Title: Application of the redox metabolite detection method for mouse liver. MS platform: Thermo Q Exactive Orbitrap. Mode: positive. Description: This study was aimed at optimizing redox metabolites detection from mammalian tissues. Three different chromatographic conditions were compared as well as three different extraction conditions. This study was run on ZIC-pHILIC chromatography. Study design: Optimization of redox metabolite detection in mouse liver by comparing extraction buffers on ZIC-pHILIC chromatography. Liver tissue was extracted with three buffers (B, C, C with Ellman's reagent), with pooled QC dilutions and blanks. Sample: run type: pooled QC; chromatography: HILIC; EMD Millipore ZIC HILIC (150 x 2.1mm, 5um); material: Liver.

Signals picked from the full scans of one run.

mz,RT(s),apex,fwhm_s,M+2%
348.052,547,7.1e4,10,-
449.050,547,5.6e4,18,-
824.092,547,4.9e4,12,-
89.107,547,4.2e4,16,-
503.062,547,4.2e4,12,-
190.119,547,4.1e4,22,-
368.082,547,3.9e4,10,-
324.023,547,3.8e4,13,-
556.441,547,3.1e4,18,-
405.300,547,3.0e4,32,-
171.080,547,2.9e4,10,-
127.019,549,7.7e4,21,-
648.061,549,5.4e4,13,-
217.129,549,4.9e4,9,-
464.007,549,3.8e4,15,-
518.433,549,3.5e4,12,-
163.978,549,3.4e4,15,-
220.133,549,2.7e4,56,-
131.047,550,7.7e4,15,-
215.158,550,5.6e4,45,-
458.101,550,4.6e4,25,-
230.044,550,4.6e4,22,-
126.060,550,3.3e4,15,-
150.000,550,3.2e4,18,-
204.123,550,2.8e4,6,-
448.350,550,2.8e4,14,-
147.082,552,7.4e4,12,-
304.175,552,5.0e4,119,-
204.995,552,4.6e4,22,-
431.384,552,3.9e4,77,-
306.300,552,3.2e4,39,-
217.107,552,3.1e4,67,-
345.078,553,6.9e4,18,-
130.054,553,6.8e4,19,-
110.027,553,5.6e4,18,-
147.124,553,5.1e4,15,-
125.107,553,5.0e4,115,-
441.997,553,4.8e4,8,-
278.269,553,4.0e4,26,-
789.129,553,3.6e4,11,-
309.227,553,3.5e4,30,-
252.159,553,3.4e4,50,-
127.112,553,2.5e4,30,-
295.000,555,7.5e4,22,-
811.111,555,6.2e4,8,-
123.117,555,4.5e4,50,-
73.789,555,4.3e4,15,-
225.054,555,4.1e4,9,-
310.038,555,4.1e4,8,-
226.098,555,3.9e4,122,-
244.191,555,3.6e4,61,-
181.122,555,3.3e4,52,-
362.211,555,3.1e4,53,-
120.044,555,3.0e4,36,-
172.141,555,2.8e4,48,-
624.235,555,2.8e4,9,-
291.068,555,2.6e4,10,-
159.065,555,2.5e4,39,-
173.165,556,4.5e4,77,-
316.055,556,4.3e4,11,-
139.075,556,3.5e4,50,-
197.154,556,3.0e4,11,-
289.274,556,2.7e4,45,-
73.790,558,6.4e4,15,-
428.036,558,4.6e4,14,-
135.081,558,3.3e4,29,-
580.322,558,3.2e4,75,-
117.960,558,2.7e4,26,-
210.089,558,2.5e4,9,-
182.024,558,2.4e4,15,-
235.129,559,6.4e4,12,-
185.960,559,4.4e4,28,-
360.977,559,4.3e4,20,-
392.034,559,3.4e4,20,-
493.408,559,3.4e4,88,-
298.347,559,3.2e4,29,-
100.024,559,2.6e4,44,-
537.041,561,4.9e4,17,-
209.978,561,4.7e4,12,-
708.079,561,4.3e4,11,-
272.172,561,3.3e4,14,-
128.071,561,3.0e4,41,-
308.279,561,2.7e4,47,-
191.128,561,2.4e4,15,-
242.985,562,4.6e4,20,-
178.059,562,4.3e4,23,-
226.050,562,3.1e4,11,-
153.993,562,2.9e4,38,-
177.025,562,2.3e4,8,-
164.136,562,2.3e4,12,-
137.096,562,2.2e4,18,-
124.059,564,3.5e4,17,-
159.149,564,3.2e4,73,-
116.002,564,2.3e4,38,-
277.995,564,2.2e4,15,-
186.160,565,2.9e4,38,-
293.174,565,2.0e4,11,-
612.182,567,2.9e4,49,-
422.338,567,2.9e4,35,-
195.138,567,2.5e4,21,-
234.149,567,2.2e4,23,-
244.933,567,2.2e4,14,-
159.100,567,2.1e4,14,-
182.165,568,5.2e4,174,-
326.108,568,4.9e4,14,-
168.946,568,4.5e4,27,-
230.140,568,3.2e4,56,-
348.090,568,3.2e4,15,-
198.113,568,3.0e4,46,-
197.154,568,2.9e4,37,-
421.014,568,2.9e4,12,-
122.060,568,2.9e4,36,-
203.956,568,2.9e4,26,-
290.087,568,2.8e4,11,-
412.060,568,2.8e4,18,-
221.138,568,2.8e4,27,-
193.159,568,2.7e4,20,-
155.154,568,2.5e4,14,-
75.094,568,2.3e4,32,-
96.081,568,2.2e4,14,-
236.897,568,2.2e4,9,-
240.180,568,2.2e4,12,-
112.967,568,2.2e4,27,-
183.161,568,2.1e4,11,-
279.180,568,2.1e4,6,-
189.149,568,2.0e4,21,-
752.514,568,1.9e4,14,-
214.032,570,6.3e4,27,-
288.074,570,3.7e4,8,-
122.006,570,3.6e4,18,-
131.118,570,3.3e4,70,-
393.014,570,3.1e4,11,-
159.157,570,2.4e4,14,-
121.101,570,2.1e4,12,-
136.950,571,6.7e4,29,-
186.944,571,4.2e4,17,-
234.918,571,3.3e4,20,-
518.432,571,3.2e4,40,-
425.287,571,2.6e4,17,-
445.120,571,2.5e4,12,-
317.149,571,2.4e4,14,-
153.139,571,2.3e4,24,-
112.076,571,2.1e4,24,-
178.131,573,2.7e4,15,-
153.127,573,2.5e4,26,-
665.465,573,1.6e4,11,-
168.044,574,5.3e4,20,-
143.154,574,4.3e4,64,-
316.188,574,3.4e4,21,-
577.414,574,3.2e4,17,-
177.112,574,2.4e4,11,-
231.159,574,2.2e4,9,-
140.959,574,1.6e4,11,-
202.070,576,2.5e4,29,-
212.165,576,2.1e4,9,-
178.946,577,6.8e4,14,-
340.268,577,4.0e4,58,-
535.265,577,2.1e4,15,-
249.016,579,6.2e4,12,-
87.044,579,4.2e4,30,-
247.982,579,3.9e4,12,-
233.038,579,3.7e4,9,-
140.126,579,3.4e4,57,-
193.971,579,3.0e4,11,-
268.060,579,2.6e4,9,-
124.041,579,2.5e4,24,-
521.381,580,4.5e4,39,-
557.246,580,3.5e4,36,-
520.436,580,3.1e4,56,-
537.355,580,2.8e4,12,-
562.094,580,2.7e4,6,-
152.049,582,7.0e4,17,-
227.034,582,5.1e4,15,-
150.014,582,4.5e4,17,-
154.074,582,3.5e4,12,-
253.999,582,3.4e4,12,-
196.040,582,3.2e4,9,-
279.180,582,3.0e4,11,-
364.342,582,2.7e4,12,-
118.065,582,2.6e4,42,-
203.223,582,2.4e4,30,-
234.134,582,2.2e4,15,-
260.027,583,5.5e4,12,-
685.202,583,3.9e4,56,-
432.238,583,2.5e4,11,-
230.175,583,2.2e4,39,-
285.200,583,1.9e4,17,-
425.044,585,5.4e4,18,-
249.108,585,4.9e4,18,-
547.080,585,4.7e4,8,-
571.016,585,4.5e4,14,-
457.158,585,3.2e4,48,-
173.154,585,2.9e4,36,-
476.199,585,2.5e4,29,-
296.118,585,2.3e4,15,-
184.064,586,6.3e4,8,-
543.016,586,5.4e4,14,-
116.071,586,5.1e4,38,-
564.998,586,4.0e4,14,-
604.043,586,3.7e4,11,-
240.142,586,3.6e4,54,-
546.464,586,2.8e4,23,-
251.070,586,2.4e4,25,-
621.439,586,2.4e4,11,-
191.128,586,2.3e4,17,-
122.096,586,2.2e4,12,-
258.110,588,6.5e4,19,-
224.084,588,4.4e4,14,-
240.096,588,3.8e4,14,-
178.009,588,3.8e4,9,-
137.046,588,3.5e4,23,-
204.123,589,7.7e4,27,-
364.121,589,7.1e4,28,-
281.057,589,3.4e4,15,-
965.097,589,3.0e4,14,-
184.082,591,7.1e4,11,-
306.075,591,6.9e4,14,-
573.492,591,4.9e4,73,-
185.071,591,4.8e4,14,-
125.000,591,4.5e4,12,-
328.057,591,4.2e4,6,-
367.139,591,3.9e4,8,-
169.122,591,3.8e4,18,-
512.416,591,3.6e4,61,-
782.568,591,3.2e4,13,-
686.201,591,2.8e4,17,-
183.138,591,2.8e4,21,-
159.100,591,2.7e4,9,-
214.059,591,2.6e4,11,-
221.074,591,2.4e4,17,-
298.097,592,6.6e4,22,-
400.051,592,6.4e4,12,-
222.029,592,5.0e4,14,-
272.942,592,4.9e4,17,-
721.046,592,3.5e4,8,-
188.130,592,3.1e4,48,-
157.122,592,2.9e4,19,-
166.098,592,2.5e4,20,-
628.550,592,2.3e4,11,-
162.113,594,6.9e4,32,-
342.139,594,3.3e4,12,-
760.581,594,2.7e4,13,-
120.044,594,2.3e4,11,-
111.055,594,1.8e4,9,-
382.981,595,7.3e4,10,-
306.129,595,6.6e4,11,-
250.093,595,5.7e4,21,-
257.999,595,4.4e4,17,-
138.091,595,3.6e4,118,-
218.079,595,3.0e4,8,-
246.156,595,3.0e4,11,-
231.159,595,2.4e4,23,-
293.021,597,7.1e4,15,-
140.011,597,6.8e4,13,-
141.139,597,6.4e4,92,-
167.154,597,5.9e4,89,-
232.959,597,5.6e4,15,-
367.016,597,5.4e4,11,-
404.962,597,5.2e4,11,-
561.012,597,4.0e4,6,-
412.944,597,3.9e4,10,-
302.063,597,3.9e4,8,-
277.043,597,3.9e4,15,-
298.976,597,3.7e4,13,-
256.965,597,3.0e4,11,-
258.984,597,2.8e4,9,-
294.924,597,2.6e4,17,-
199.017,597,2.6e4,6,-
760.219,597,2.3e4,14,-
294.962,598,4.3e4,15,-
158.118,598,3.4e4,153,-
426.945,598,3.3e4,9,-
164.128,598,3.0e4,55,-
284.053,598,2.9e4,8,-
123.080,598,2.8e4,35,-
157.029,598,2.8e4,42,-
278.959,598,2.7e4,12,-
177.112,598,2.7e4,14,-
464.144,598,2.5e4,18,-
236.017,598,2.4e4,9,-
159.065,598,2.1e4,8,-
339.180,598,2.0e4,20,-
157.086,598,1.9e4,13,-
253.008,600,6.4e4,16,-
556.441,600,2.6e4,29,-
127.112,600,2.1e4,14,-
588.447,600,2.0e4,8,-
519.039,602,4.7e4,8,-
274.990,602,3.9e4,11,-
144.102,602,2.8e4,28,-
122.096,602,2.8e4,20,-
170.129,602,2.7e4,66,-
75.094,602,2.3e4,10,-
472.001,604,4.9e4,17,-
184.980,604,4.2e4,12,-
360.150,604,3.8e4,27,-
162.998,604,3.1e4,9,-
173.154,604,2.7e4,13,-
82.014,607,4.0e4,148,-
249.063,607,3.7e4,12,-
97.029,607,3.3e4,13,-
245.113,607,3.2e4,9,-
261.121,607,2.9e4,9,-
238.180,607,2.6e4,18,-
222.113,607,1.9e4,18,-
674.034,609,5.4e4,11,-
212.043,609,4.5e4,13,-
405.009,609,3.9e4,9,-
213.016,609,3.3e4,11,-
471.105,609,3.2e4,24,-
533.388,609,2.5e4,11,-
357.123,611,7.0e4,15,-
511.097,611,6.5e4,13,-
203.184,611,3.8e4,57,-
424.363,611,3.6e4,42,-
293.990,611,3.0e4,15,-
520.436,611,2.7e4,13,-
142.086,611,2.7e4,15,-
252.159,611,2.2e4,15,-
422.338,611,2.0e4,20,-
196.980,613,7.2e4,22,-
172.097,613,2.6e4,9,-
255.009,615,6.1e4,22,-
174.998,615,4.8e4,24,-
156.987,615,3.6e4,24,-
124.041,615,2.9e4,61,-
120.044,615,2.9e4,15,-
178.131,615,2.6e4,15,-
179.128,615,2.3e4,13,-
250.000,615,2.3e4,9,-
221.138,615,2.2e4,18,-
88.112,615,1.8e4,11,-
236.998,618,3.4e4,18,-
340.268,618,3.0e4,48,-
116.002,618,2.7e4,13,-
220.178,618,2.3e4,42,-
100.024,618,2.1e4,9,-
220.920,618,1.5e4,13,-
274.910,620,2.9e4,24,-
182.024,620,2.1e4,13,-
120.972,622,4.0e4,39,-
686.200,622,3.8e4,20,-
278.269,622,3.0e4,11,-
172.097,622,2.2e4,11,-
103.956,622,1.9e4,18,-
235.154,622,1.8e4,11,-
393.018,624,7.3e4,13,-
364.121,624,5.0e4,18,-
242.914,624,3.2e4,24,-
415.000,624,3.2e4,11,-
125.038,624,3.1e4,83,-
197.009,624,2.7e4,28,-
226.937,624,2.6e4,15,-
74.060,624,2.2e4,22,-
102.055,624,2.2e4,11,-
157.170,624,1.9e4,11,-
277.139,626,7.3e4,11,-
186.944,626,6.3e4,44,-
234.918,626,5.5e4,42,-
361.366,626,3.9e4,22,-
221.111,626,3.2e4,18,-
169.134,626,3.0e4,50,-
218.895,626,3.0e4,20,-
139.076,626,3.0e4,20,-
140.959,626,2.8e4,20,-
260.912,626,2.8e4,20,-
197.154,626,2.6e4,61,-
226.098,626,2.6e4,50,-
144.102,626,2.6e4,20,-
195.975,626,2.2e4,13,-
244.191,626,2.2e4,20,-
493.350,628,3.9e4,46,-
130.933,628,3.1e4,42,-
512.416,628,3.1e4,13,-
122.060,628,3.0e4,81,-
171.959,628,3.0e4,18,-
143.154,628,2.6e4,22,-
405.300,628,2.3e4,37,-
204.123,631,4.2e4,31,-
115.075,631,2.6e4,37,-
166.108,631,2.3e4,22,-
164.008,633,5.3e4,15,-
211.169,633,2.8e4,64,-
308.886,633,2.6e4,18,-
244.933,633,2.2e4,28,-
124.076,633,2.0e4,13,-
185.990,635,6.4e4,15,-
232.140,635,4.7e4,18,-
180.045,635,4.6e4,257,-
239.014,635,4.2e4,18,-
122.006,635,3.7e4,125,-
74.098,635,3.6e4,9,-
207.972,635,3.3e4,11,-
187.133,635,2.9e4,35,-
157.029,635,2.7e4,26,-
100.024,635,2.6e4,9,-
117.960,635,2.1e4,35,-
425.287,635,1.8e4,11,-
195.138,635,1.6e4,9,-
324.059,637,7.2e4,28,-
